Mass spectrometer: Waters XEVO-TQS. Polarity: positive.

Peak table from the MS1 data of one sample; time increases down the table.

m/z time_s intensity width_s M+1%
823.729 967 5.6e6 19 -
823.089 967 5.3e6 22 -
550.352 967 5.3e6 63 -
823.025 967 5.2e6 19 -
796.719 967 5.1e6 16 -
797.295 967 4.6e6 19 -
823.473 970 6.6e6 25 -
796.463 970 6.6e6 221 -
810.032 970 6.4e6 22 -
823.601 970 6.4e6 19 -
836.146 970 6.3e6 28 -
810.096 970 6.3e6 177 -
823.793 970 6.1e6 22 -
796.655 970 6.0e6 25 -
811.184 970 5.9e6 19 -
823.857 970 5.8e6 19 -
810.800 970 5.7e6 22 -
821.937 970 5.4e6 28 -
602.712 970 5.3e6 38 -
811.056 970 5.2e6 19 -
836.082 970 4.9e6 38 -
836.722 970 4.8e6 16 -
811.440 970 4.8e6 28 -
810.864 970 4.7e6 16 -
836.914 970 4.6e6 13 -
811.120 970 4.3e6 16 -
811.568 970 4.3e6 28 -
836.018 970 4.2e6 35 -
836.274 974 5.9e6 19 -
811.376 974 5.9e6 19 -
838.707 974 5.9e6 25 -
839.091 974 5.9e6 25 -
823.921 974 5.8e6 44 -
825.713 974 5.7e6 25 -
839.411 974 5.5e6 25 -
580.628 974 5.3e6 44 -
811.504 974 4.6e6 60 -
838.963 974 4.5e6 54 -
837.875 974 4.3e6 16 -
797.487 974 4.2e6 16 -
796.911 974 4.2e6 32 -
837.939 974 4.2e6 44 -
825.201 977 6.6e6 22 -
838.195 977 6.5e6 28 -
838.771 977 6.5e6 22 -
839.475 977 6.4e6 13 -
607.064 977 6.1e6 47 -
607.128 977 6.0e6 32 -
580.180 977 6.0e6 63 -
607.384 977 5.8e6 35 -
607.320 977 5.7e6 51 -
607.512 977 5.4e6 38 -
839.219 977 5.4e6 22 -
838.835 977 5.3e6 32 -
839.347 977 5.3e6 13 -
839.539 977 5.0e6 38 -
181.943 977 3.7e6 22 -
181.367 977 3.7e6 25 -
180.599 980 6.1e6 79 -
607.000 980 5.8e6 47 -
839.603 980 5.0e6 22 -
607.576 980 4.8e6 47 -
607.448 980 4.8e6 66 -
607.640 980 4.7e6 28 -
606.616 983 5.8e6 22 -
809.968 983 5.6e6 168 -
838.003 983 4.3e6 22 -
606.680 986 6.5e6 22 -
579.988 986 6.4e6 47 -
181.303 986 6.2e6 89 -
199.357 986 5.8e6 32 -
606.744 986 5.1e6 19 -
606.936 986 4.9e6 41 -
742.057 989 3.6e6 16 -
617.434 992 5.4e6 44 -
617.242 992 4.6e6 54 -
812.400 992 3.5e6 60 -
757.611 999 5.0e6 136 -
576.596 999 4.4e6 19 -
808.368 1002 4.5e6 44 -
132.134 1002 4.1e6 19 -
742.185 1005 5.9e6 127 -
808.240 1005 4.6e6 60 -
798.255 1005 4.6e6 38 -
783.533 1008 6.4e6 190 -
742.121 1008 5.7e6 57 -
140.329 1008 5.0e6 47 -
810.800 1008 4.3e6 25 -
279.381 1008 3.9e6 25 -
742.377 1011 5.7e6 117 -
336.932 1011 4.3e6 16 -
785.582 1011 3.7e6 25 -
757.547 1015 6.4e6 142 -
757.419 1018 6.5e6 180 -
783.405 1018 6.3e6 183 -
785.646 1018 4.2e6 22 -
812.464 1018 4.1e6 16 -
227.910 1018 4.0e6 22 -
770.348 1018 3.9e6 32 -
757.227 1021 6.4e6 199 -
783.853 1021 5.9e6 206 -
783.725 1021 5.3e6 89 -
808.560 1021 4.6e6 25 -
742.441 1024 5.6e6 114 -
576.596 1024 5.3e6 28 -
785.198 1024 5.1e6 47 -
742.505 1024 5.0e6 95 -
754.474 1024 4.7e6 54 -
770.156 1024 4.5e6 85 -
796.015 1024 4.2e6 63 -
785.262 1027 5.0e6 57 -
770.476 1027 4.8e6 92 -
796.655 1027 4.5e6 47 -
617.306 1027 4.4e6 54 -
754.218 1027 4.4e6 28 -
619.354 1027 4.4e6 66 -
785.518 1027 4.2e6 38 -
784.878 1027 4.2e6 22 -
124.900 1030 5.6e6 22 -
591.830 1030 5.2e6 51 -
228.230 1030 4.4e6 16 -
808.432 1034 5.0e6 47 -
592.278 1034 4.6e6 60 -
796.719 1034 3.9e6 70 -
798.319 1034 3.9e6 35 -
756.971 1037 6.2e6 183 -
123.683 1040 5.4e6 38 -
182.199 1040 4.8e6 41 -
768.044 1043 5.4e6 89 -
226.117 1043 5.2e6 54 -
601.623 1043 4.6e6 60 -
157.551 1043 4.4e6 25 -
139.049 1043 4.1e6 28 -
798.447 1043 4.1e6 54 -
165.682 1046 5.2e6 44 -
592.214 1046 4.1e6 35 -
279.061 1049 6.3e6 240 -
768.108 1049 5.2e6 127 -
785.326 1049 4.6e6 66 -
812.208 1049 4.0e6 28 -
757.675 1053 5.0e6 127 -
741.993 1053 4.4e6 41 -
784.942 1053 4.3e6 19 -
590.806 1056 5.3e6 41 -
784.813 1056 5.2e6 123 -
768.556 1056 5.2e6 130 -
312.030 1056 3.9e6 16 -
163.825 1056 3.9e6 22 -
592.086 1056 3.8e6 22 -
742.313 1059 6.4e6 146 -
781.869 1059 6.4e6 168 -
132.390 1059 4.8e6 60 -
781.805 1059 4.8e6 41 -
605.016 1059 4.7e6 19 -
550.736 1059 4.6e6 54 -
278.869 1062 6.4e6 237 -
742.569 1062 5.5e6 104 -
785.454 1062 5.0e6 35 -
785.198 1062 4.8e6 35 -
798.255 1062 4.3e6 25 -
145.195 1062 4.1e6 32 -
305.564 1062 4.0e6 22 -
770.348 1065 5.6e6 73 -
742.057 1065 4.8e6 60 -
139.113 1065 4.6e6 54 -
617.434 1065 4.5e6 44 -
798.191 1065 4.4e6 44 -
796.847 1065 3.9e6 13 -
768.428 1068 5.1e6 101 -
784.878 1068 5.0e6 73 -
278.613 1068 4.3e6 63 -
132.198 1072 6.6e6 199 -
810.032 1072 5.5e6 161 -
312.158 1072 5.3e6 41 -
577.940 1072 4.9e6 19 -
226.309 1072 4.9e6 28 -
139.177 1072 4.8e6 32 -
812.336 1072 4.7e6 73 -
125.348 1072 4.6e6 38 -
576.596 1072 4.3e6 22 -
822.449 1072 4.2e6 19 -
617.242 1072 4.1e6 38 -
847.155 1075 6.6e6 22 -
847.603 1075 5.3e6 47 -
785.006 1075 5.3e6 73 -
228.294 1075 4.7e6 16 -
198.589 1075 3.7e6 32 -
783.277 1078 6.4e6 202 -
228.166 1078 5.3e6 123 -
770.284 1078 4.7e6 117 -
592.406 1078 4.6e6 66 -
202.110 1078 4.2e6 38 -
182.904 1078 4.1e6 22 -
808.496 1078 3.9e6 28 -
797.999 1078 3.8e6 25 -
783.085 1081 6.6e6 187 -
279.317 1081 5.4e6 171 -
227.974 1081 5.0e6 25 -
770.220 1081 4.9e6 92 -
137.192 1081 4.6e6 63 -
824.305 1081 4.2e6 60 -
808.176 1081 4.2e6 44 -
164.145 1084 5.8e6 60 -
552.272 1084 5.8e6 57 -
757.035 1084 5.7e6 196 -
137.064 1084 5.6e6 95 -
182.071 1084 5.3e6 38 -
361.066 1084 4.0e6 63 -
137.128 1087 5.7e6 114 -
360.874 1087 4.2e6 38 -
768.172 1091 5.9e6 177 -
768.300 1091 5.4e6 168 -
202.238 1091 4.1e6 13 -
144.619 1091 3.8e6 28 -
125.156 1094 6.4e6 199 -
166.258 1094 5.6e6 44 -
136.872 1094 5.4e6 82 -
602.904 1094 5.2e6 22 -
742.121 1094 4.6e6 38 -
812.272 1094 4.0e6 44 -
155.118 1094 3.8e6 32 -
333.795 1097 5.8e6 41 -
551.824 1097 5.6e6 60 -
202.046 1097 5.3e6 41 -
552.080 1097 5.1e6 35 -
228.102 1097 5.1e6 104 -
312.350 1100 3.8e6 41 -
782.893 1103 6.3e6 164 -
783.661 1103 5.6e6 183 -
552.464 1103 4.8e6 51 -
617.114 1103 4.0e6 22 -
210.112 1103 3.8e6 38 -
124.964 1106 6.5e6 177 -
312.286 1106 6.1e6 79 -
312.030 1106 6.0e6 44 -
131.814 1106 5.7e6 155 -
551.888 1106 5.6e6 47 -
590.806 1106 5.3e6 22 -
225.733 1106 5.0e6 35 -
305.564 1106 4.7e6 22 -
123.619 1106 4.5e6 25 -
361.194 1106 4.5e6 92 -
361.258 1106 4.3e6 32 -
757.163 1110 6.4e6 196 -
770.028 1110 4.8e6 28 -
576.212 1110 4.5e6 57 -
334.115 1110 4.3e6 38 -
167.923 1110 4.3e6 22 -
808.368 1110 4.1e6 25 -
785.390 1110 3.8e6 25 -
579.540 1113 5.7e6 51 -
578.452 1113 5.5e6 35 -
783.789 1113 5.4e6 114 -
125.284 1113 5.4e6 130 -
361.002 1113 4.6e6 28 -
785.006 1113 4.5e6 35 -
577.940 1113 4.4e6 57 -
796.655 1113 4.0e6 35 -
808.496 1113 3.8e6 25 -
124.835 1116 5.7e6 111 -
576.532 1116 4.9e6 19 -
346.150 1116 4.8e6 28 -
575.892 1116 4.7e6 85 -
619.162 1116 4.5e6 35 -
132.326 1119 5.9e6 164 -
125.028 1119 5.8e6 120 -
154.926 1119 4.8e6 19 -
125.220 1122 5.6e6 196 -
136.936 1122 5.4e6 117 -
810.544 1122 5.4e6 41 -
767.980 1122 5.2e6 47 -
600.983 1122 4.5e6 16 -
210.176 1122 4.4e6 19 -
605.208 1122 4.0e6 22 -
131.942 1125 6.6e6 174 -
132.262 1125 6.4e6 171 -
601.047 1125 6.1e6 32 -
145.195 1125 5.7e6 51 -
137.000 1125 5.6e6 120 -
247.436 1125 5.4e6 28 -
360.938 1125 4.9e6 41 -
227.910 1125 4.8e6 38 -
768.684 1125 4.7e6 32 -
124.771 1125 4.6e6 25 -
796.591 1125 4.3e6 41 -
785.518 1125 4.2e6 25 -
166.770 1125 3.8e6 38 -
137.192 1129 6.0e6 35 -
783.597 1129 5.8e6 158 -
576.404 1129 4.6e6 32 -
796.143 1129 4.4e6 35 -
361.130 1132 5.7e6 70 -
361.066 1132 4.9e6 35 -
783.469 1135 6.5e6 202 -
552.016 1135 5.6e6 73 -
131.750 1135 5.6e6 133 -
755.819 1135 5.1e6 158 -
578.260 1135 5.0e6 54 -
278.677 1135 4.4e6 60 -
784.942 1135 4.3e6 22 -
164.978 1135 4.3e6 79 -
742.505 1138 5.0e6 63 -
202.302 1138 5.0e6 22 -
121.954 1138 4.6e6 25 -
165.170 1138 4.6e6 22 -
757.611 1138 4.2e6 16 -
796.399 1141 5.5e6 63 -
784.813 1141 5.2e6 28 -
164.850 1141 4.2e6 25 -
359.786 1144 5.8e6 155 -
150.445 1144 5.7e6 133 -
138.792 1144 5.1e6 16 -
768.108 1144 4.9e6 25 -
783.725 1144 4.8e6 41 -
796.655 1144 3.8e6 28 -
137.256 1148 5.7e6 95 -
757.483 1148 5.1e6 51 -
346.022 1148 4.5e6 28 -
742.377 1148 4.4e6 22 -
123.619 1151 5.4e6 70 -
742.441 1151 5.3e6 35 -
785.326 1151 4.6e6 35 -
578.964 1151 4.5e6 38 -
810.544 1151 4.2e6 25 -
333.859 1154 5.8e6 35 -
742.249 1154 4.7e6 180 -
311.966 1160 6.1e6 133 -
136.808 1160 5.9e6 92 -
227.846 1160 5.7e6 25 -
225.797 1163 6.4e6 171 -
782.893 1163 5.6e6 28 -
781.869 1163 5.5e6 25 -
149.612 1166 6.5e6 98 -
311.838 1166 5.6e6 76 -
311.902 1170 5.7e6 95 -
162.993 1170 4.6e6 16 -
579.284 1173 6.0e6 19 -
312.350 1173 5.8e6 28 -
163.121 1173 5.6e6 19 -
810.416 1173 5.0e6 28 -
783.021 1176 5.2e6 16 -
155.182 1179 5.2e6 54 -
305.500 1185 6.2e6 190 -
155.054 1185 5.5e6 38 -
312.158 1195 6.1e6 127 -
312.222 1195 5.8e6 117 -
279.253 1198 5.9e6 237 -
200.253 1198 5.5e6 28 -
121.890 1201 6.6e6 63 -
312.286 1201 4.9e6 25 -
155.118 1201 4.8e6 57 -
304.796 1204 6.0e6 240 -
223.172 1204 5.1e6 32 -
312.094 1208 6.2e6 190 -
210.561 1211 5.3e6 22 -
227.782 1214 6.0e6 22 -
121.762 1214 5.5e6 16 -
225.861 1217 6.3e6 231 -
123.619 1217 5.5e6 41 -
122.211 1220 6.4e6 98 -
304.732 1223 6.6e6 275 -
167.282 1223 6.5e6 70 -
144.491 1223 6.0e6 92 -
146.667 1223 5.5e6 38 -
162.609 1227 6.5e6 22 -
204.030 1230 6.3e6 28 -
228.166 1230 6.0e6 19 -
252.301 1230 5.8e6 35 -
146.859 1233 6.6e6 136 -
225.797 1233 6.5e6 57 -
163.249 1233 6.3e6 38 -
185.593 1233 5.7e6 22 -
146.731 1236 6.4e6 136 -
360.682 1236 6.1e6 218 -
183.416 1236 5.6e6 19 -
225.157 1236 5.4e6 28 -
146.795 1239 6.6e6 168 -
154.926 1242 6.0e6 104 -
209.856 1242 5.7e6 25 -
98.266 1242 5.6e6 25 -
154.734 1246 6.6e6 22 -
121.826 1246 5.7e6 79 -
203.902 1249 5.8e6 35 -
158.447 1252 6.3e6 44 -
168.371 1252 5.4e6 25 -
159.088 1255 5.9e6 32 -
345.830 1258 5.3e6 47 -
154.798 1261 6.5e6 28 -
323.681 1261 5.8e6 25 -
207.616 1265 6.5e6 57 -
201.534 1265 6.3e6 19 -
225.029 1265 6.1e6 95 -
146.923 1268 6.5e6 180 -
324.065 1268 6.5e6 187 -
204.095 1268 5.9e6 82 -
155.118 1268 5.6e6 63 -
155.182 1271 6.5e6 54 -
304.924 1271 6.4e6 16 -
222.724 1271 6.2e6 101 -
228.230 1271 5.6e6 35 -
